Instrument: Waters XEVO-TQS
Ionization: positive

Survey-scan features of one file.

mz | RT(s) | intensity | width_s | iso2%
167.961 | 1265 | 5.4e6 | 63 | -
363.881 | 1265 | 4.8e6 | 73 | -
309.733 | 1265 | 4.4e6 | 25 | -
243.103 | 1268 | 7.4e6 | 402 | -
206.941 | 1268 | 5.2e6 | 54 | -
294.820 | 1268 | 5.0e6 | 44 | -
211.997 | 1268 | 4.8e6 | 28 | -
360.361 | 1268 | 4.8e6 | 47 | -
192.155 | 1268 | 4.5e6 | 35 | -
145.752 | 1268 | 4.4e6 | 92 | -
185.051 | 1271 | 5.6e6 | 51 | -
140.887 | 1271 | 5.3e6 | 60 | -
333.543 | 1271 | 4.8e6 | 32 | -
81.042 | 1274 | 5.7e6 | 79 | -
124.054 | 1277 | 1.9e7 | 433 | -
81.683 | 1277 | 5.6e6 | 51 | -
206.877 | 1277 | 5.2e6 | 190 | -
206.749 | 1277 | 4.5e6 | 66 | -
192.923 | 1281 | 4.7e6 | 47 | -
181.659 | 1284 | 6.0e6 | 73 | -
102.164 | 1287 | 6.7e6 | 180 | -
122.326 | 1287 | 5.8e6 | 35 | -
210.397 | 1287 | 4.9e6 | 32 | -
208.925 | 1290 | 5.2e6 | 25 | -
336.807 | 1290 | 5.1e6 | 44 | -
194.844 | 1290 | 4.6e6 | 44 | -
101.780 | 1293 | 6.0e6 | 28 | -
206.813 | 1293 | 4.9e6 | 66 | -
364.009 | 1293 | 4.8e6 | 25 | -
167.961 | 1293 | 4.8e6 | 25 | -
217.117 | 1293 | 4.7e6 | 25 | -
336.871 | 1293 | 4.7e6 | 28 | -
101.652 | 1296 | 6.5e6 | 51 | -
209.117 | 1296 | 4.6e6 | 25 | -
363.753 | 1296 | 4.5e6 | 51 | -
101.972 | 1300 | 6.8e6 | 44 | -
184.283 | 1300 | 4.9e6 | 16 | -
135.703 | 1300 | 4.7e6 | 38 | -
181.339 | 1303 | 6.0e6 | 63 | -
145.688 | 1303 | 4.8e6 | 85 | -
207.069 | 1303 | 4.6e6 | 38 | -
193.051 | 1306 | 5.2e6 | 54 | -
207.133 | 1306 | 4.7e6 | 35 | -
114.197 | 1306 | 4.4e6 | 32 | -
312.421 | 1309 | 5.8e6 | 79 | -
168.089 | 1309 | 5.1e6 | 25 | -
209.949 | 1309 | 4.9e6 | 297 | -
210.141 | 1309 | 4.8e6 | 57 | -
346.280 | 1312 | 5.4e6 | 63 | -
223.902 | 1312 | 5.1e6 | 28 | -
216.797 | 1312 | 5.0e6 | 66 | -
303.908 | 1312 | 4.7e6 | 54 | -
216.733 | 1312 | 4.4e6 | 35 | -
146.072 | 1315 | 6.9e6 | 231 | -
333.287 | 1315 | 5.3e6 | 41 | -
360.297 | 1315 | 5.3e6 | 41 | -
275.106 | 1315 | 4.8e6 | 16 | -
142.679 | 1315 | 4.8e6 | 22 | -
252.832 | 1315 | 4.7e6 | 32 | -
167.769 | 1315 | 4.6e6 | 51 | -
155.224 | 1318 | 6.5e6 | 433 | -
252.320 | 1322 | 4.9e6 | 28 | -
81.747 | 1325 | 7.5e6 | 155 | -
206.941 | 1325 | 6.4e6 | 32 | -
124.374 | 1325 | 5.9e6 | 120 | -
175.130 | 1325 | 5.2e6 | 22 | -
210.013 | 1325 | 5.1e6 | 92 | -
360.233 | 1325 | 4.3e6 | 28 | -
145.752 | 1328 | 5.5e6 | 54 | -
310.181 | 1328 | 5.3e6 | 89 | -
332.775 | 1328 | 4.4e6 | 22 | -
145.816 | 1331 | 5.7e6 | 288 | -
207.005 | 1331 | 5.3e6 | 73 | -
192.987 | 1331 | 4.8e6 | 35 | -
207.069 | 1334 | 5.5e6 | 22 | -
212.125 | 1334 | 5.4e6 | 104 | -
101.972 | 1337 | 7.0e6 | 28 | -
167.833 | 1337 | 5.0e6 | 108 | -
304.164 | 1337 | 4.8e6 | 16 | -
166.873 | 1337 | 4.5e6 | 22 | -
206.685 | 1341 | 5.1e6 | 22 | -
101.844 | 1344 | 7.5e6 | 114 | -
184.667 | 1344 | 5.7e6 | 98 | -
101.780 | 1344 | 5.4e6 | 101 | -
211.741 | 1344 | 4.8e6 | 98 | -
81.491 | 1347 | 8.1e6 | 209 | -
145.944 | 1347 | 5.9e6 | 101 | -
243.231 | 1347 | 5.7e6 | 51 | -
90.643 | 1347 | 5.7e6 | 51 | -
124.694 | 1347 | 5.6e6 | 63 | -
191.963 | 1347 | 4.5e6 | 57 | -
217.117 | 1350 | 5.7e6 | 123 | -
183.323 | 1350 | 5.3e6 | 85 | -
145.304 | 1350 | 4.7e6 | 38 | -
253.152 | 1350 | 4.6e6 | 28 | -
121.686 | 1353 | 6.9e6 | 383 | -
185.179 | 1353 | 6.0e6 | 130 | -
142.999 | 1353 | 5.1e6 | 70 | -
146.456 | 1353 | 4.9e6 | 123 | -
209.949 | 1353 | 4.9e6 | 41 | -
363.881 | 1353 | 4.7e6 | 22 | -
275.106 | 1353 | 4.5e6 | 44 | -
90.579 | 1353 | 4.4e6 | 25 | -
139.287 | 1360 | 6.0e6 | 44 | -
278.626 | 1360 | 4.8e6 | 108 | -
186.651 | 1360 | 4.4e6 | 35 | -
309.669 | 1366 | 5.4e6 | 139 | -
165.529 | 1366 | 5.0e6 | 41 | -
176.794 | 1366 | 4.7e6 | 41 | -
102.228 | 1369 | 5.3e6 | 73 | -
212.125 | 1372 | 5.5e6 | 19 | -
332.711 | 1372 | 5.0e6 | 25 | -
158.361 | 1372 | 4.4e6 | 57 | -
140.631 | 1372 | 4.4e6 | 22 | -
81.234 | 1375 | 1.0e7 | 168 | -
81.683 | 1375 | 8.4e6 | 142 | -
81.619 | 1375 | 8.4e6 | 168 | -
81.042 | 1375 | 6.5e6 | 114 | -
184.731 | 1375 | 5.4e6 | 120 | -
167.961 | 1375 | 5.1e6 | 95 | -
243.039 | 1375 | 5.0e6 | 70 | -
158.937 | 1375 | 4.8e6 | 60 | -
81.555 | 1379 | 1.0e7 | 158 | -
209.757 | 1379 | 5.4e6 | 41 | -
146.200 | 1379 | 5.3e6 | 28 | -
142.743 | 1379 | 4.4e6 | 16 | -
102.036 | 1382 | 6.6e6 | 263 | -
101.972 | 1382 | 5.9e6 | 82 | -
216.733 | 1382 | 5.3e6 | 41 | -
202.332 | 1382 | 4.8e6 | 139 | -
81.171 | 1385 | 7.6e6 | 237 | -
101.908 | 1385 | 7.2e6 | 142 | -
164.633 | 1385 | 6.6e6 | 155 | -
204.188 | 1385 | 5.5e6 | 47 | -
332.775 | 1385 | 5.3e6 | 32 | -
228.830 | 1385 | 5.0e6 | 47 | -
154.520 | 1385 | 4.9e6 | 32 | -
337.063 | 1385 | 4.5e6 | 38 | -
81.427 | 1388 | 9.1e6 | 221 | -
167.897 | 1388 | 4.9e6 | 44 | -
333.287 | 1388 | 4.8e6 | 32 | -
309.477 | 1388 | 4.5e6 | 25 | -
228.894 | 1388 | 4.3e6 | 32 | -
102.100 | 1391 | 7.4e6 | 136 | -
186.715 | 1391 | 6.3e6 | 98 | -
200.348 | 1391 | 5.6e6 | 35 | -
207.069 | 1391 | 4.9e6 | 66 | -
142.679 | 1391 | 4.7e6 | 73 | -
144.088 | 1391 | 4.6e6 | 47 | -
81.363 | 1394 | 9.2e6 | 136 | -
344.680 | 1394 | 5.6e6 | 32 | -
206.877 | 1394 | 5.4e6 | 95 | -
346.152 | 1398 | 6.6e6 | 38 | -
217.181 | 1398 | 6.3e6 | 174 | -
167.769 | 1398 | 4.5e6 | 32 | -
81.106 | 1401 | 7.7e6 | 184 | -
185.051 | 1401 | 6.3e6 | 187 | -
203.228 | 1401 | 5.1e6 | 66 | -
344.744 | 1401 | 4.8e6 | 95 | -
176.730 | 1401 | 4.5e6 | 16 | -
346.216 | 1404 | 5.3e6 | 32 | -
344.808 | 1404 | 4.6e6 | 44 | -
210.077 | 1404 | 4.6e6 | 82 | -
142.807 | 1404 | 4.5e6 | 104 | -
181.595 | 1404 | 4.4e6 | 35 | -
364.009 | 1404 | 4.3e6 | 63 | -
187.163 | 1407 | 5.7e6 | 47 | -
175.130 | 1407 | 5.5e6 | 60 | -
177.114 | 1407 | 4.9e6 | 28 | -
143.832 | 1407 | 4.8e6 | 19 | -
206.941 | 1407 | 4.6e6 | 38 | -
121.622 | 1410 | 5.6e6 | 25 | -
227.422 | 1413 | 4.9e6 | 32 | -
156.761 | 1413 | 4.6e6 | 25 | -
58.641 | 1417 | 5.4e6 | 19 | -
183.323 | 1420 | 4.8e6 | 41 | -
142.935 | 1423 | 5.3e6 | 44 | -
166.233 | 1426 | 4.9e6 | 41 | -
309.541 | 1426 | 4.9e6 | 32 | -
345.576 | 1426 | 4.4e6 | 47 | -
159.001 | 1429 | 5.0e6 | 51 | -
332.647 | 1429 | 4.7e6 | 22 | -
142.999 | 1432 | 4.7e6 | 32 | -
211.677 | 1432 | 4.6e6 | 44 | -
150.232 | 1432 | 4.4e6 | 22 | -
165.593 | 1442 | 5.3e6 | 66 | -
203.228 | 1442 | 5.1e6 | 54 | -
141.207 | 1442 | 4.8e6 | 22 | -
242.783 | 1442 | 4.4e6 | 41 | -
202.396 | 1445 | 5.0e6 | 16 | -
228.894 | 1451 | 4.6e6 | 51 | -
216.733 | 1451 | 4.5e6 | 28 | -
304.036 | 1458 | 4.4e6 | 32 | -
167.961 | 1458 | 4.4e6 | 41 | -
346.216 | 1458 | 4.3e6 | 19 | -
184.731 | 1461 | 5.2e6 | 28 | -
183.387 | 1467 | 4.4e6 | 25 | -
211.613 | 1470 | 4.4e6 | 28 | -
